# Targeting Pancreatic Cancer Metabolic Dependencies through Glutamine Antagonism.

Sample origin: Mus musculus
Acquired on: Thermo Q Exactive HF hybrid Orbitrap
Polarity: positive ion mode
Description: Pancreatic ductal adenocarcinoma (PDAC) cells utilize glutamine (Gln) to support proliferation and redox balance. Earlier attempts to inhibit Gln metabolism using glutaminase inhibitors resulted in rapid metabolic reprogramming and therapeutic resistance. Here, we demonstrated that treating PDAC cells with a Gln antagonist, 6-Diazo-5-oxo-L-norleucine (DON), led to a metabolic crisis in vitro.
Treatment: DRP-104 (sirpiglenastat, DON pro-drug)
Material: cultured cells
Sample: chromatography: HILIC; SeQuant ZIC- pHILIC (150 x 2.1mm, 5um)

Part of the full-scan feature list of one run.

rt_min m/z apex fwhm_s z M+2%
14.75 235.0795 7.3e4 54 - -
14.75 105.9538 6.6e4 325 - -
14.75 78.0022 5.0e4 8 - -
14.77 104.1455 1.6e5 9 - -
14.77 88.0761 1.6e5 14 - -
14.77 104.3592 1.0e5 7 - -
14.77 103.8559 9.6e4 19 - -
14.77 77.9799 6.9e4 23 - -
14.77 121.8443 6.5e4 8 - -
14.77 102.1283 3.2e4 20 - -
14.79 121.8631 1.2e5 10 - -
14.79 748.6180 5.1e4 20 - -
14.79 121.7964 4.4e4 16 - -
14.79 213.1229 3.7e4 39 - -
14.79 121.8607 3.1e4 17 - -
14.82 121.8203 1.3e5 13 - -
14.82 77.9679 1.3e5 8 - -
14.82 121.8654 1.3e5 4 - -
14.82 77.9903 9.3e4 9 - -
14.82 121.8867 5.1e4 29 - -
14.82 487.1977 3.3e4 10 - -
14.84 121.8425 1.5e5 12 - -
14.84 77.9791 8.0e4 7 - -
14.84 121.8217 6.7e4 21 - -
14.84 77.9564 5.5e4 20 - -
14.84 651.1124 4.3e4 14 - -
14.84 121.8515 3.9e4 28 - -
14.84 171.1376 3.8e4 19 - -
14.84 77.9699 3.8e4 28 - -
14.84 77.9838 3.4e4 25 - -
14.86 250.0501 2.4e5 33 - -
14.86 104.0692 1.9e5 9 - -
14.86 104.1459 1.5e5 19 - -
14.86 121.8411 1.5e5 16 - -
14.86 121.8635 1.3e5 8 - -
14.86 77.9896 1.3e5 8 - -
14.86 308.0798 8.3e4 17 2 -
14.86 487.3728 8.2e4 16 - -
14.86 657.1204 6.9e4 17 - -
14.86 78.0006 4.9e4 13 - -
